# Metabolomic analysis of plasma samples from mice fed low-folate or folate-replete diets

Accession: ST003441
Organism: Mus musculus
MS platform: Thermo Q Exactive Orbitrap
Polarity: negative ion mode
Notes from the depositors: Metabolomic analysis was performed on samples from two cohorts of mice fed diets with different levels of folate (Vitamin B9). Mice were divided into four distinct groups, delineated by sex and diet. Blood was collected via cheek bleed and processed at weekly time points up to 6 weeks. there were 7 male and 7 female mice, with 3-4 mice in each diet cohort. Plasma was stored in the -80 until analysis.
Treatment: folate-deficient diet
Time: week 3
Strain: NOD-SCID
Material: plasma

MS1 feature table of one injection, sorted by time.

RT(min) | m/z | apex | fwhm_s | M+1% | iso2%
9.16 | 168.051 | 1.1e5 | 108 | - | -
9.16 | 276.997 | 9.9e4 | 20 | - | -
9.16 | 176.826 | 9.4e4 | 13 | - | -
9.16 | 303.922 | 9.1e4 | 8 | - | -
9.16 | 116.973 | 8.2e4 | 10 | - | -
9.16 | 185.056 | 8.2e4 | 16 | - | -
9.16 | 169.834 | 8.1e4 | 5 | - | -
9.16 | 569.152 | 6.3e4 | 9 | - | -
9.16 | 544.157 | 6.1e4 | 12 | - | -
9.16 | 339.899 | 5.8e4 | 6 | - | -
9.16 | 757.205 | 5.8e4 | 8 | - | -
9.16 | 141.005 | 5.5e4 | 7 | - | -
9.16 | 259.816 | 5.3e4 | 8 | - | -
9.16 | 224.013 | 5.1e4 | 6 | - | -
9.16 | 305.918 | 5.0e4 | 6 | - | -
9.16 | 128.973 | 4.8e4 | 8 | - | -
9.16 | 204.056 | 4.2e4 | 13 | - | -
9.16 | 112.017 | 4.0e4 | 8 | - | -
9.16 | 216.943 | 3.9e4 | 9 | - | -
9.18 | 125.025 | 2.4e5 | 16 | - | -
9.18 | 141.017 | 2.2e5 | 10 | - | -
9.18 | 153.017 | 1.9e5 | 10 | - | -
9.18 | 83.014 | 1.9e5 | 10 | - | -
9.18 | 257.820 | 1.5e5 | 8 | - | -
9.18 | 118.981 | 1.4e5 | 13 | - | -
9.18 | 255.822 | 1.3e5 | 9 | - | -
9.18 | 390.145 | 1.1e5 | 9 | - | -
9.18 | 278.982 | 1.1e5 | 20 | - | -
9.18 | 261.060 | 9.2e4 | 7 | - | -
9.18 | 401.077 | 8.4e4 | 9 | - | -
9.18 | 307.085 | 8.3e4 | 10 | - | -
9.18 | 201.039 | 7.3e4 | 5 | - | -
9.18 | 470.084 | 6.2e4 | 14 | - | -
9.18 | 888.021 | 5.8e4 | 6 | - | -
9.18 | 120.997 | 5.0e4 | 10 | - | -
9.18 | 285.027 | 4.4e4 | 14 | - | -
9.18 | 84.009 | 4.1e4 | 75 | - | -
9.20 | 302.137 | 3.7e5 | 12 | 16 | -
9.20 | 463.094 | 1.7e5 | 19 | - | -
9.20 | 205.053 | 1.6e5 | 22 | - | -
9.20 | 139.985 | 1.2e5 | 19 | - | -
9.20 | 148.992 | 1.0e5 | 16 | - | -
9.20 | 367.126 | 9.9e4 | 6 | - | -
9.20 | 221.012 | 9.4e4 | 19 | - | -
9.20 | 269.088 | 9.3e4 | 13 | - | -
9.20 | 222.805 | 5.8e4 | 13 | - | -
9.20 | 127.021 | 5.6e4 | 12 | - | -
9.20 | 155.108 | 5.4e4 | 60 | - | -
9.20 | 203.083 | 4.4e4 | 16 | - | -
9.22 | 554.160 | 3.5e5 | 32 | - | -
9.22 | 96.978 | 2.2e5 | 117 | - | -
9.22 | 73.030 | 2.0e5 | 24 | - | -
9.22 | 97.030 | 1.1e5 | 30 | - | -
9.22 | 280.926 | 8.2e4 | 5 | - | -
9.22 | 152.036 | 6.4e4 | 114 | - | -
9.22 | 247.131 | 6.1e4 | 9 | - | -
9.22 | 265.148 | 6.0e4 | 28 | - | -
9.22 | 200.042 | 4.4e4 | 6 | - | -
9.24 | 535.157 | 3.6e5 | 9 | 20 | -
9.24 | 444.087 | 3.2e5 | 27 | - | -
9.24 | 367.087 | 1.6e5 | 29 | - | -
9.24 | 347.076 | 1.1e5 | 14 | - | -
9.24 | 300.121 | 1.1e5 | 13 | - | -
9.24 | 145.051 | 9.4e4 | 12 | - | -
9.24 | 329.098 | 9.1e4 | 8 | - | -
9.24 | 534.161 | 8.0e4 | 8 | - | -
9.24 | 633.135 | 7.0e4 | 23 | - | -
9.24 | 265.020 | 7.0e4 | 23 | - | -
9.24 | 334.106 | 6.9e4 | 7 | - | -
9.24 | 282.924 | 5.7e4 | 6 | - | -
9.24 | 357.078 | 4.9e4 | 5 | - | -
9.24 | 227.053 | 4.5e4 | 7 | - | -
9.24 | 280.237 | 4.3e4 | 70 | - | -
9.24 | 297.244 | 4.0e4 | 39 | - | -
9.26 | 203.021 | 4.0e5 | 9 | - | -
9.26 | 239.065 | 3.2e5 | 9 | - | -
9.26 | 367.082 | 2.9e5 | 10 | - | -
9.26 | 145.067 | 2.8e5 | 13 | - | -
9.26 | 125.900 | 2.8e5 | 15 | - | -
9.26 | 139.007 | 2.2e5 | 45 | - | -
9.26 | 322.114 | 1.9e5 | 7 | - | -
9.26 | 205.018 | 1.4e5 | 9 | - | -
9.26 | 333.112 | 1.3e5 | 9 | - | -
9.26 | 475.167 | 1.1e5 | 9 | - | -
9.26 | 227.104 | 1.0e5 | 13 | - | -
9.26 | 180.088 | 1.0e5 | 8 | - | -
9.26 | 250.145 | 9.3e4 | 29 | - | -
9.26 | 331.125 | 8.6e4 | 6 | - | -
9.26 | 213.050 | 8.6e4 | 7 | - | -
9.26 | 371.073 | 7.8e4 | 8 | - | -
9.26 | 205.160 | 7.4e4 | 38 | - | -
9.26 | 185.155 | 7.3e4 | 29 | - | -
9.26 | 159.078 | 7.1e4 | 10 | - | -
9.26 | 332.116 | 5.3e4 | 6 | - | -
9.26 | 221.183 | 5.1e4 | 50 | - | -
9.26 | 366.917 | 4.9e4 | 7 | - | -
9.26 | 207.037 | 4.6e4 | 8 | - | -
9.26 | 148.044 | 4.1e4 | 27 | - | -
9.28 | 187.073 | 4.8e5 | 10 | - | -
9.28 | 181.029 | 4.5e5 | 13 | - | -
9.28 | 360.012 | 4.0e5 | 9 | - | -
9.28 | 356.150 | 3.4e5 | 9 | 22 | -
9.28 | 495.164 | 3.1e5 | 8 | 23 | -
9.28 | 108.013 | 3.0e5 | 9 | - | -
9.28 | 288.076 | 2.4e5 | 9 | - | -
9.28 | 145.015 | 1.8e5 | 5 | - | -
9.28 | 329.088 | 1.8e5 | 8 | - | -
9.28 | 403.104 | 1.8e5 | 7 | - | -
9.28 | 227.065 | 1.6e5 | 8 | - | -
9.28 | 549.057 | 1.6e5 | 9 | 33 | -
9.28 | 385.093 | 1.5e5 | 7 | - | -
9.28 | 238.987 | 1.5e5 | 16 | - | -
9.28 | 145.108 | 1.4e5 | 7 | - | -
9.28 | 187.109 | 1.4e5 | 10 | - | -
9.28 | 438.985 | 1.3e5 | 12 | - | -
9.28 | 494.168 | 1.0e5 | 8 | - | -
9.28 | 143.072 | 9.8e4 | 131 | - | -
9.28 | 231.099 | 8.4e4 | 21 | - | -
9.28 | 497.139 | 6.4e4 | 5 | - | -
9.28 | 286.912 | 5.5e4 | 13 | - | -
9.28 | 263.125 | 5.4e4 | 7 | - | -
9.28 | 523.061 | 5.4e4 | 9 | - | -
9.28 | 417.189 | 4.3e4 | 9 | - | -
9.28 | 242.052 | 4.2e4 | 33 | - | -
9.28 | 229.072 | 4.0e4 | 50 | - | -
9.30 | 481.165 | 3.6e5 | 7 | - | -
9.30 | 79.957 | 2.2e5 | 5 | - | -
9.30 | 459.171 | 2.0e5 | 7 | - | -
9.30 | 276.064 | 1.6e5 | 7 | - | -
9.30 | 98.025 | 1.3e5 | 20 | - | -
9.30 | 548.060 | 9.5e4 | 10 | - | -
9.30 | 503.147 | 9.0e4 | 9 | - | -
9.30 | 183.018 | 8.5e4 | 14 | - | -
9.30 | 475.148 | 7.0e4 | 6 | - | -
9.30 | 870.592 | 7.0e4 | 30 | - | -
9.30 | 336.100 | 5.2e4 | 5 | - | -
9.30 | 213.077 | 4.5e4 | 51 | - | -
9.30 | 499.147 | 4.0e4 | 7 | - | -
9.32 | 109.041 | 3.8e5 | 12 | - | -
9.32 | 514.103 | 1.2e5 | 6 | - | -
9.32 | 308.033 | 1.2e5 | 9 | - | -
9.32 | 101.072 | 8.3e4 | 8 | - | -
9.32 | 181.966 | 7.6e4 | 7 | - | -
9.32 | 291.132 | 7.1e4 | 7 | - | -
9.32 | 82.030 | 6.6e4 | 7 | - | -
9.32 | 185.082 | 5.8e4 | 42 | - | -
9.32 | 887.821 | 5.8e4 | 13 | - | -
9.34 | 382.049 | 4.1e5 | 9 | - | -
9.34 | 146.059 | 4.0e5 | 13 | - | -
9.34 | 319.028 | 3.8e5 | 10 | - | -
9.34 | 202.073 | 3.1e5 | 9 | - | -
9.34 | 460.111 | 2.7e5 | 8 | - | -
9.34 | 125.036 | 2.3e5 | 13 | - | -
9.34 | 458.127 | 1.9e5 | 7 | - | -
9.34 | 188.104 | 1.6e5 | 12 | - | -
9.34 | 281.028 | 1.1e5 | 10 | - | -
9.34 | 436.114 | 7.3e4 | 8 | - | -
9.34 | 628.164 | 6.3e4 | 5 | - | -
9.34 | 96.009 | 6.3e4 | 31 | - | -
9.34 | 127.040 | 6.1e4 | 19 | - | -
9.34 | 215.093 | 5.9e4 | 10 | - | -
9.34 | 95.976 | 5.9e4 | 7 | - | -
9.34 | 270.066 | 4.3e4 | 12 | - | -
9.35 | 335.096 | 4.1e5 | 26 | - | -
9.35 | 259.013 | 2.3e5 | 30 | - | -
9.35 | 439.056 | 2.0e5 | 8 | - | -
9.35 | 142.999 | 1.2e5 | 10 | - | -
9.35 | 220.147 | 1.1e5 | 39 | - | -
9.35 | 529.159 | 1.0e5 | 15 | - | -
9.35 | 438.116 | 9.9e4 | 8 | - | -
9.35 | 103.999 | 8.8e4 | 79 | - | -
9.35 | 261.029 | 7.6e4 | 6 | - | -
9.35 | 168.016 | 6.2e4 | 10 | - | -
9.35 | 124.041 | 5.4e4 | 50 | - | -
9.35 | 586.053 | 5.4e4 | 7 | - | -
9.35 | 629.092 | 5.2e4 | 6 | - | -
9.35 | 169.124 | 4.4e4 | 51 | - | -
9.37 | 174.017 | 1.6e5 | 17 | - | -
9.37 | 492.121 | 1.3e5 | 12 | - | -
9.37 | 270.077 | 1.1e5 | 9 | - | -
9.37 | 145.098 | 1.0e5 | 13 | - | -
9.37 | 123.999 | 9.7e4 | 15 | - | -
9.37 | 417.062 | 8.6e4 | 10 | - | -
9.37 | 203.057 | 7.7e4 | 14 | - | -
9.37 | 261.150 | 7.7e4 | 10 | - | -
9.37 | 482.093 | 7.0e4 | 7 | - | -
9.37 | 397.006 | 6.3e4 | 33 | - | -
9.37 | 337.091 | 6.3e4 | 12 | - | -
9.37 | 134.047 | 5.8e4 | 46 | - | -
9.37 | 364.038 | 5.8e4 | 12 | - | -
9.37 | 123.009 | 4.9e4 | 22 | - | -
9.37 | 278.982 | 4.9e4 | 6 | - | -
9.37 | 128.048 | 4.3e4 | 7 | - | -
9.37 | 227.794 | 4.1e4 | 40 | - | -
9.37 | 184.062 | 3.9e4 | 10 | - | -
9.39 | 124.001 | 2.4e5 | 8 | - | -
9.39 | 175.025 | 2.1e5 | 15 | - | -
9.39 | 379.083 | 1.4e5 | 21 | - | -
9.39 | 378.090 | 8.3e4 | 19 | - | -
9.39 | 123.969 | 7.6e4 | 16 | - | -
